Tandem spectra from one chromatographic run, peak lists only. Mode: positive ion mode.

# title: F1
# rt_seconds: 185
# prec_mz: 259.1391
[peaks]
	94.0634:16
	159.0974:18
	173.1077:20
	174.1126:23
	185.0786:15
	187.1230:20
	188.1268:19
	189.1001:38
	199.1004:15
	201.0658:15
	201.1000:20
	203.1522:21
	214.1219:26
	215.0800:19
	215.1188:15
	216.1270:32
	229.0991:19
	231.1498:100

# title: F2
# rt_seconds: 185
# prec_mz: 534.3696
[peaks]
	121.0619:5
	147.1133:9
	161.1339:11
	165.0929:7
	255.2061:8
	281.2256:12
	299.2364:41
	300.2409:8
	317.2444:22
	318.2488:8
	427.3199:38
	428.3298:8
	456.3463:32
	457.3464:12
	474.3568:100
	475.3592:42
	516.3660:14
	517.3686:8

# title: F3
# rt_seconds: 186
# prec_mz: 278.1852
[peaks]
	91.0522:22
	105.0679:41
	115.0534:11
	117.0683:43
	129.0679:19
	155.0844:29
	178.0770:33
	179.0841:37
	191.0847:100
	192.0895:26
	193.1000:17
	203.0844:35
	204.0926:34
	205.0997:55
	217.0999:14
	218.1081:69
	219.1111:14
	233.1315:65

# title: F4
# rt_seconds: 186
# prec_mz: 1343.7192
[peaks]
	155.0695:31
	187.1497:28
	203.1786:20
	235.1329:21
	247.1655:14
	249.1529:18
	391.2986:40
	393.3092:16
	409.3080:29
	419.2917:38
	437.3030:100
	438.3084:20
	439.3200:20
	455.3154:87
	456.3206:21
	465.2948:19
	483.3134:38
	501.3219:17

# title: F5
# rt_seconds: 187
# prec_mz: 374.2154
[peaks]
	130.0652:4
	166.0828:3
	206.0845:6
	220.0981:13
	221.1069:32
	222.1115:5
	225.1751:3
	234.0820:4
	235.1213:46
	236.1263:11
	247.9326:7
	249.1371:69
	250.1456:100
	251.1481:19
	254.9260:4
	283.9557:3
	285.9481:3
	355.9489:4

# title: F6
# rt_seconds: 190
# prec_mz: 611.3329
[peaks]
	108.0793:4
	123.0430:5
	137.0534:3
	150.0897:24
	151.0963:7
	168.0701:3
	168.1005:100
	169.1065:8
	233.1628:10
	267.1214:5
	274.1205:3
	275.1747:35
	276.1741:9
	293.1860:52
	294.1925:7
	299.1618:3
	313.1595:3
	319.1656:4

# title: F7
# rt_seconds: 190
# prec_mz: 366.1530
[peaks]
	112.0837:5
	123.0420:5
	133.0546:5
	145.0634:5
	150.1380:5
	160.0174:5
	179.1090:5
	182.0500:100
	183.0555:5
	184.0478:6
	194.0478:20
	195.0483:5
	202.1024:6
	250.1134:28
	251.1115:6
	337.2107:6
	339.2207:11

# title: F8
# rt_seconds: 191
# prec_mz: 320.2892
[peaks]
	91.0530:46
	93.0525:6
	131.0809:5
	194.1174:9
	196.1101:6
	199.1110:6
	213.0437:5
	228.2306:100
	229.2354:21
	320.2903:52

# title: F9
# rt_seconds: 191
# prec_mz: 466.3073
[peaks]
	107.0834:30
	145.1005:21
	158.0789:37
	159.1169:27
	171.1161:28
	199.1466:30
	209.1326:66
	213.1613:33
	225.1616:23
	227.1435:45
	227.1800:29
	241.1551:22
	241.1974:28
	319.2402:77
	320.2444:22
	337.2509:86
	338.2522:27
	412.2830:100

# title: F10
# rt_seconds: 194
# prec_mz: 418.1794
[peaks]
	130.0641:30
	131.0666:3
	187.0728:3
	225.1604:3
	243.0845:2
	244.0949:100
	245.0992:12
	251.1793:3
	287.1121:3
	289.1280:50
	290.1337:7

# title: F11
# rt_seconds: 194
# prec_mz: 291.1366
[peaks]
	151.0397:20
	171.0787:15
	172.0855:10
	187.0749:39
	188.0769:28
	195.0872:7
	199.0712:8
	209.1077:11
	210.1195:8
	222.1149:9
	223.1223:9
	224.1295:7
	238.1287:10
	243.0848:10
	244.0965:100
	245.0980:12
	252.1231:11
	261.1281:14

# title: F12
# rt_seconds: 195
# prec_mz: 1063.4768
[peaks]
	115.0370:2
	133.0485:3
	145.0489:8
	155.0695:2
	163.0585:13
	259.0827:3
	295.1018:10
	325.1130:8
	331.2253:13
	332.2275:3
	409.2717:4
	427.2814:12
	428.2857:3
	445.2935:100
	446.2968:32
	447.3038:4
	607.3459:12
	608.3477:5

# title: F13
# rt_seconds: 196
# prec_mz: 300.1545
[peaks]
	103.0516:9
	115.0551:5
	123.0404:4
	131.0490:9
	138.0906:4
	141.0687:74
	142.0702:7
	149.0593:3
	151.0948:3
	152.1051:3
	169.0635:100
	170.0681:12
	173.0596:5
	187.0741:18
	197.0586:33
	198.0623:5
	215.0693:30
	216.0711:4

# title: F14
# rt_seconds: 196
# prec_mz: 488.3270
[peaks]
	135.0785:36
	147.0783:20
	149.0944:17
	161.1315:45
	213.1643:13
	255.2099:84
	271.2052:56
	273.2213:100
	274.2220:20
	381.2751:13
	383.2945:13
	395.2895:13
	410.3011:14
	412.3248:34
	428.3139:32
	430.3281:22
	443.3158:36
	472.3392:18

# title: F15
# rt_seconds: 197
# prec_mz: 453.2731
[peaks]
	107.0856:19
	123.0400:28
	123.1192:19
	131.0691:18
	145.0982:15
	151.1097:14
	168.0997:21
	180.1049:35
	186.1346:16
	205.1562:15
	351.2474:100
	352.2489:17
	375.2541:51
	376.2564:18
	393.2574:39
	434.1582:27
	450.2321:14
	451.2640:18

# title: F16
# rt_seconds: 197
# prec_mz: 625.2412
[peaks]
	331.9539:3
	393.9705:4
	413.9774:2
	415.9723:2
	455.9862:4
	475.9942:4
	477.9886:7
	478.9896:2
	540.0054:16
	541.0092:5
	558.0165:5
	622.0289:100
	623.0317:33

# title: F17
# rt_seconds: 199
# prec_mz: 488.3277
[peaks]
	121.0639:7
	161.0956:6
	161.1313:24
	165.0899:6
	178.1218:5
	179.1061:4
	253.1964:6
	271.2047:79
	272.2079:16
	381.2778:33
	382.2808:11
	410.3037:37
	411.3056:11
	428.3142:100
	429.3172:29
	430.3275:11
	470.3231:14
	471.3297:5

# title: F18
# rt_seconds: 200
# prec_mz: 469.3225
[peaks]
	107.0839:27
	119.0839:39
	121.1003:30
	133.0996:33
	145.0985:47
	159.1164:36
	161.1321:29
	173.1309:42
	175.1459:33
	185.1306:35
	187.1460:70
	189.1611:31
	199.1473:50
	201.1629:100
	203.1416:51
	213.1622:55
	219.1722:34
	405.3148:53

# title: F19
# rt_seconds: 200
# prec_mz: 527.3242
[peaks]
	122.0668:7
	135.0752:4
	139.0733:8
	155.0817:5
	167.0657:5
	177.0536:5
	179.0689:13
	181.0863:8
	211.1530:5
	213.0664:4
	265.0956:5
	285.1606:5
	307.0589:4
	458.2668:6
	483.3449:6
	507.2691:5
	525.3099:4
	527.3319:100

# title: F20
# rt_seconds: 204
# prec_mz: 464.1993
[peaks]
	107.0475:5
	123.1115:5
	133.0644:35
	134.0683:6
	144.1034:14
	158.0962:7
	163.0752:7
	165.0521:100
	166.0588:8
	177.1257:5
	229.1613:6
	231.1062:9
	251.1810:6
	257.0597:6
	285.1112:35
	286.1166:6
	303.1203:8
	309.0875:7

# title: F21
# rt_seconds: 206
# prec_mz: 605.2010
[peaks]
	126.0913:3
	315.0513:17
	316.0474:2
	406.0904:4
	407.0896:3
	420.0966:3
	462.1197:3
	479.1283:5
	480.1284:100
	481.1302:32
	482.1364:7

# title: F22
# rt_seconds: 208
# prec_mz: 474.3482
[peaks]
	131.0835:5
	147.1162:7
	149.0950:18
	161.1311:28
	162.1314:7
	163.1106:14
	255.2098:36
	256.2130:7
	273.2210:99
	274.2247:17
	385.3088:28
	386.3134:7
	396.3252:14
	397.3305:6
	414.3354:100
	415.3385:27
	456.3447:12
	457.3474:7

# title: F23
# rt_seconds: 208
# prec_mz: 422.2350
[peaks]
	130.0625:50
	131.0665:12
	142.0633:4
	166.0847:31
	167.0855:4
	168.0982:4
	180.0992:18
	185.1086:9
	199.1199:12
	210.1304:6
	222.1115:4
	227.1541:6
	255.1478:32
	280.1241:6
	295.1432:100
	296.1461:25
	297.1600:14
	298.1616:3

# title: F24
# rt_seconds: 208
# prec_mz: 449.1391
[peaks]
	86.0586:13
	145.1010:9
	147.1138:10
	171.1148:7
	189.1263:9
	258.0325:18
	271.2016:10
	282.1091:8
	286.0241:100
	287.0255:14
	288.0223:27
	299.2404:10
	318.0489:27
	337.0197:13
	338.0276:9
	364.0938:7
	393.0891:9
	397.3062:12

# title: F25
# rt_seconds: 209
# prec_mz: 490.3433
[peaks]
	121.0630:6
	147.1152:4
	161.0952:6
	161.1315:9
	165.0903:6
	178.1218:6
	255.2098:33
	256.2147:6
	273.2204:50
	274.2234:9
	383.2934:29
	384.2969:8
	412.3200:31
	413.3239:10
	430.3304:100
	431.3347:26
	472.3418:15
	473.3436:5

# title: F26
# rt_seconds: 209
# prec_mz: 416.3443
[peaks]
	114.0896:6
	124.1108:8
	126.1257:11
	135.1155:6
	145.0999:9
	147.1158:18
	159.1162:11
	161.1312:97
	162.1356:13
	163.1107:7
	173.1318:8
	199.1487:5
	255.2097:76
	256.2148:16
	273.2205:100
	274.2243:19
	398.3409:86
	399.3438:23

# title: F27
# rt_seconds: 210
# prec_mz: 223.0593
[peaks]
	135.0451:7
	137.0113:6
	155.0143:9
	162.9750:6
	169.0333:28
	171.0101:9
	173.0147:8
	190.9985:72
	192.0039:9
	192.9935:11
	196.9748:7
	207.0305:61
	208.0341:19
	209.0105:100
	210.0122:34
	210.9852:6
	213.0105:6
	214.9821:12

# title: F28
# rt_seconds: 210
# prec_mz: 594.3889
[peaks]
	84.0795:11
	93.0671:8
	95.0843:8
	105.0674:6
	107.0837:18
	109.0993:10
	121.0992:5
	135.1159:11
	144.1008:35
	147.1154:6
	149.1292:5
	161.1319:7
	180.1011:6
	288.1430:6
	304.1392:48
	305.1466:8
	306.1538:100
	307.1570:18

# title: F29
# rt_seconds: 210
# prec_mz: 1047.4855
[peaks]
	141.0533:4
	145.0452:4
	155.0689:4
	163.0595:14
	180.1026:4
	183.1393:4
	295.1016:10
	297.2196:8
	315.2290:10
	316.2386:6
	325.1083:6
	393.2740:5
	411.2907:15
	429.2986:100
	430.3037:26
	477.2791:5
	591.3554:18
	592.3549:7

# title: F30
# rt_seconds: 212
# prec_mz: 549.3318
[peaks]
	187.1222:5
	227.1485:5
	229.1651:5
	245.1627:8
	257.1647:33
	258.1671:5
	273.1612:6
	285.1585:31
	299.1736:38
	300.1828:79
	301.1876:13
	406.2441:7
	407.2498:5
	423.2419:5
	424.2575:100
	425.2627:30
	426.2655:9
	547.3627:9

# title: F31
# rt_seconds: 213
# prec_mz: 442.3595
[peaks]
	98.0939:5
	130.0610:8
	133.0974:5
	148.0704:11
	149.0914:5
	150.0930:8
	151.0740:6
	177.1594:5
	185.1394:5
	188.0697:5
	190.0862:7
	201.1611:5
	202.0836:29
	209.0839:5
	315.1683:37
	316.1674:6
	319.1380:6
	442.3660:100

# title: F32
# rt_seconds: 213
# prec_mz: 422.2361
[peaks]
	108.0790:6
	130.0636:100
	131.0676:9
	150.0902:4
	168.1007:40
	169.1042:3
	180.1008:33
	181.1029:3
	286.0252:5
	288.0246:2
	293.1860:4
	295.1429:4
	385.3096:3

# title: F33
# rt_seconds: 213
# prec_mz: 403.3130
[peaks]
	119.0843:6
	145.0998:15
	147.1153:12
	159.1154:14
	173.1322:7
	185.1300:9
	199.1474:7
	201.1607:7
	213.1628:17
	215.1795:8
	227.1771:10
	239.1776:7
	241.1914:6
	253.1931:11
	255.2105:9
	385.3086:29
	400.3553:68
	401.3596:100

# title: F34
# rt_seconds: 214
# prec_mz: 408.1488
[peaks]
	206.0832:6
	207.0869:3
	217.0745:2
	234.0786:3
	235.0877:5
	263.0808:100
	264.0835:20
	281.0921:21
	282.0959:4
	290.0926:2
	291.0780:4
	309.0869:17
	310.0826:3
	320.1258:3
	339.2169:3
	362.1580:2

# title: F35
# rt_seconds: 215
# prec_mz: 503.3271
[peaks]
	241.1706:3
	243.1776:2
	255.1855:100
	256.1905:36
	257.1966:8
	273.2205:4
	349.2695:2
	378.2511:4
	379.2609:9
	380.2686:10
	444.3117:3

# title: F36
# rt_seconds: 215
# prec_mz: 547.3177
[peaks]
	255.1483:35
	256.1521:6
	271.1431:2
	362.2202:3
	422.2426:100
	423.2460:27
	424.2492:4
	547.3253:15

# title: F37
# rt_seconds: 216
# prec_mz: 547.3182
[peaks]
	255.1485:46
	256.1519:8
	271.1432:3
	362.2208:3
	422.2429:100
	423.2470:26
	424.2471:4

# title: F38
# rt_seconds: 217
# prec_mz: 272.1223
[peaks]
	88.0750:6
	115.0529:50
	135.0423:67
	137.0843:5
	139.0742:4
	143.0482:43
	147.0309:6
	159.0420:10
	171.0439:24
	172.0472:8
	173.0596:14
	198.0642:5
	201.0548:100
	202.0574:23
	204.0950:6
	240.1272:5
	266.2924:5
	272.1238:10

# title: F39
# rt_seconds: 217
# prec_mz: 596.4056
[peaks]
	84.0779:14
	96.0900:8
	107.0858:8
	122.1003:6
	137.1323:17
	144.1010:42
	145.1082:6
	149.1326:19
	161.1316:7
	163.1489:9
	180.1010:32
	299.2370:9
	304.1374:40
	305.1410:9
	306.1535:100
	307.1587:17
	470.2593:12
	596.4096:55

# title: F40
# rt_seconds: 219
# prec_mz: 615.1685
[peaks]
	137.0585:2
	180.1003:42
	181.0885:3
	181.1026:3
	188.0684:2
	253.1449:2
	255.1214:2
	283.0996:3
	288.1250:4
	343.1353:3
	346.1738:3
	347.0854:2
	556.1035:3
	556.1672:12
	557.1652:5
	584.2629:3
	595.3488:3
	615.1775:100

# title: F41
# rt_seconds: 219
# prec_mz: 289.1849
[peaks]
	186.1288:9
	199.0866:61
	212.1456:9
	213.1000:57
	214.1124:27
	216.1533:9
	227.1169:12
	228.1247:100
	229.1291:44
	229.1740:11
	231.1485:18
	242.1437:12
	243.1482:87
	244.1503:15
	257.1635:49
	258.1714:100
	259.1420:57
	260.1514:16

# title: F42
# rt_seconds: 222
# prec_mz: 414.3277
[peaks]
	114.0873:12
	121.1012:7
	123.0774:8
	126.1283:8
	149.1312:9
	159.1166:12
	161.1305:67
	162.1365:15
	163.1461:8
	213.1626:12
	253.1936:12
	255.2090:14
	271.2036:100
	272.2072:19
	273.2220:22
	396.3242:56
	397.3332:17
	398.3410:15

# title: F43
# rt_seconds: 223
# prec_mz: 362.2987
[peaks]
	91.0500:21
	136.1126:5
	147.1154:10
	163.0693:7
	185.0952:6
	215.0633:8
	235.1186:5
	243.2514:5
	246.1187:6
	270.2424:100
	271.2431:7
	326.1613:5
	339.2181:8
	362.3011:68

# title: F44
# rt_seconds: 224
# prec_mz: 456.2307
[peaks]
	97.1020:5
	109.1009:7
	135.0801:10
	147.0801:26
	147.1144:5
	148.0867:7
	149.0942:34
	159.0766:18
	161.0948:15
	165.0884:19
	175.1112:8
	187.1110:38
	189.1241:8
	201.1267:5
	205.1215:7
	285.1836:18
	303.1951:100
	304.1999:16

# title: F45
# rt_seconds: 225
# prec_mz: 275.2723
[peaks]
	88.0769:11
	102.0913:24
	106.0852:25
	137.0582:19
	147.1163:5
	159.0766:4
	177.0863:6
	202.0564:5
	212.2313:10
	217.1326:5
	230.1997:4
	230.2475:23
	231.2499:6
	245.1640:6
	256.2621:100
	257.2664:10
	258.1627:5
	275.2747:79

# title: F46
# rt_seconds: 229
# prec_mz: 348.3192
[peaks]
	91.0542:34
	117.0725:8
	119.0842:99
	120.0851:6
	121.0982:9
	147.0484:6
	175.0811:7
	177.0929:10
	200.0834:7
	218.0844:7
	228.2321:16
	231.1021:6
	240.2646:7
	243.0523:10
	256.2624:100
	257.2624:23
	286.2004:17
	348.3231:87

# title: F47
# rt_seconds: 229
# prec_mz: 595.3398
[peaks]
	180.1002:100
	181.1046:11
	303.1689:17
	304.1745:6
	305.1853:2
	345.1779:6
	470.2606:7
	471.2681:2

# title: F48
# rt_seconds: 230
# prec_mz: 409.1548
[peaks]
	93.0726:31
	105.0687:100
	121.0995:41
	135.0802:28
	144.0031:33
	148.0866:32
	150.0901:33
	171.1192:28
	178.1602:29
	182.0993:39
	255.2088:38
	277.1577:33
	282.1563:41
	289.1096:58
	339.2252:33
	381.3257:35
	407.2173:35

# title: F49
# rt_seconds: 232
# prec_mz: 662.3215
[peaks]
	121.0626:62
	133.0989:6
	147.0802:7
	180.1001:6
	202.1052:7
	203.1157:26
	215.1384:5
	219.1127:5
	220.1193:13
	240.0712:6
	323.1805:11
	327.1031:6
	339.2032:5
	341.1857:100
	342.1881:24
	495.2732:6
	622.0139:6
	660.4567:6

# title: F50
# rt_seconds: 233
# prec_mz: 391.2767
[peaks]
	107.0847:14
	119.0842:11
	133.1004:14
	145.1015:11
	147.1154:19
	159.1161:18
	161.1315:16
	187.1471:16
	199.1453:17
	201.1632:34
	213.1632:20
	215.1786:100
	216.1817:17
	309.2568:26
	327.2686:45
	337.2498:14
	355.2618:30
	373.2760:11

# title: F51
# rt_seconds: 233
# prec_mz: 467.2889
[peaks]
	133.0990:6
	161.1320:5
	163.0748:5
	177.0893:7
	180.1019:5
	201.1608:5
	255.2095:5
	257.1924:5
	258.1404:7
	271.1475:5
	299.2356:6
	365.2674:11
	388.2095:5
	389.2658:8
	397.3131:9
	407.2707:9
	437.2807:5
	467.2954:100

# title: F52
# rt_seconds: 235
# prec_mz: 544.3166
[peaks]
	147.1154:22
	154.0490:19
	162.1120:62
	185.1283:24
	199.1471:39
	209.1313:48
	211.1496:16
	213.1626:34
	218.0796:30
	227.1434:41
	236.0926:82
	239.1783:18
	295.2419:15
	319.2400:47
	337.2532:100
	338.2569:32
	490.2955:99
	491.2975:30

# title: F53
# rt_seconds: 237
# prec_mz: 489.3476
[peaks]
	95.0822:14
	133.0995:19
	145.1006:19
	159.1153:21
	161.1304:30
	175.1472:27
	177.1614:30
	187.1481:30
	189.1615:76
	201.1631:100
	203.1776:16
	205.1581:97
	206.1621:26
	219.1727:46
	407.3293:38
	408.3276:15
	425.3421:22
	453.3358:17

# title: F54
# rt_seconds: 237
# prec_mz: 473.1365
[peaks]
	95.0838:28
	119.0830:59
	133.1023:30
	145.0961:31
	147.1163:50
	159.1180:34
	161.1327:26
	173.1314:49
	175.1463:74
	177.1645:54
	187.1463:62
	189.1633:52
	199.1474:28
	201.1584:90
	203.1827:31
	205.1587:100
	206.1637:35
	361.1386:43

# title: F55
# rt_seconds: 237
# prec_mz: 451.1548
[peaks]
	86.0574:58
	176.0318:61
	201.1600:15
	208.0603:64
	209.0858:15
	216.0537:16
	232.0524:15
	243.0401:16
	244.0541:20
	260.0460:65
	270.0320:35
	288.0412:100
	290.0359:29
	316.0706:36
	318.0716:13
	334.0810:72
	336.0779:23
	419.1330:37

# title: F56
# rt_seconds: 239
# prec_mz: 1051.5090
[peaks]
	115.0359:11
	127.0377:11
	145.0477:32
	163.0578:44
	271.2054:18
	283.2444:6
	289.0881:7
	289.2145:32
	290.2185:9
	295.1028:43
	325.1107:17
	397.3126:7
	415.3183:100
	416.3202:33
	417.3202:8
	433.3304:99
	434.3333:31
	595.3776:9

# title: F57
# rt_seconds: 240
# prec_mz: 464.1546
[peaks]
	133.0774:16
	161.1065:35
	201.0842:32
	254.1085:17
	255.1196:23
	256.1222:39
	257.1304:44
	268.1244:16
	269.1304:20
	270.1408:100
	282.1386:73
	283.1448:21
	296.1543:53
	297.1651:40
	298.1347:20
	332.2555:19
	342.1284:15
	386.1866:48

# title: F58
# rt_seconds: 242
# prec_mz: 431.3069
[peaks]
	133.0630:70
	145.1000:19
	147.1171:28
	159.1153:16
	161.1284:12
	173.1326:17
	175.1089:11
	213.1636:12
	253.1947:58
	254.1965:17
	255.2097:14
	271.2046:100
	272.2066:16
	273.2188:14
	289.2148:35
	299.2347:12
	395.2908:12
	413.3066:19

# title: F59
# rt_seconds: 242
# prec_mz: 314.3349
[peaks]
	91.0503:13
	107.0741:10
	121.0245:11
	126.0628:13
	133.1010:12
	147.0844:19
	155.9958:10
	159.1160:10
	161.1005:13
	172.1665:14
	174.1853:78
	175.1162:11
	186.2206:100
	187.2252:17
	211.1113:14
	233.0414:11
	312.2370:13
	312.3247:14

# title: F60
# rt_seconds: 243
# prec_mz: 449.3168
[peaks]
	119.0840:7
	131.0816:7
	133.0623:10
	145.0991:15
	147.1155:17
	159.1169:7
	161.1278:9
	173.1298:11
	211.1472:8
	253.1934:41
	254.1953:11
	269.1909:7
	271.2046:100
	272.2066:25
	287.2007:9
	289.2157:35
	413.3019:8
	429.3035:7

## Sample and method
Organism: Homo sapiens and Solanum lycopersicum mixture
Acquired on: maXis
Extract: 70/30 methanol/water, SPE Oasis HLB
Serum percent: 0
Material: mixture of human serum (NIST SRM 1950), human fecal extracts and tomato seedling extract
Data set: Gradient benchmark dataset for ordination methods (q-TOF data only)
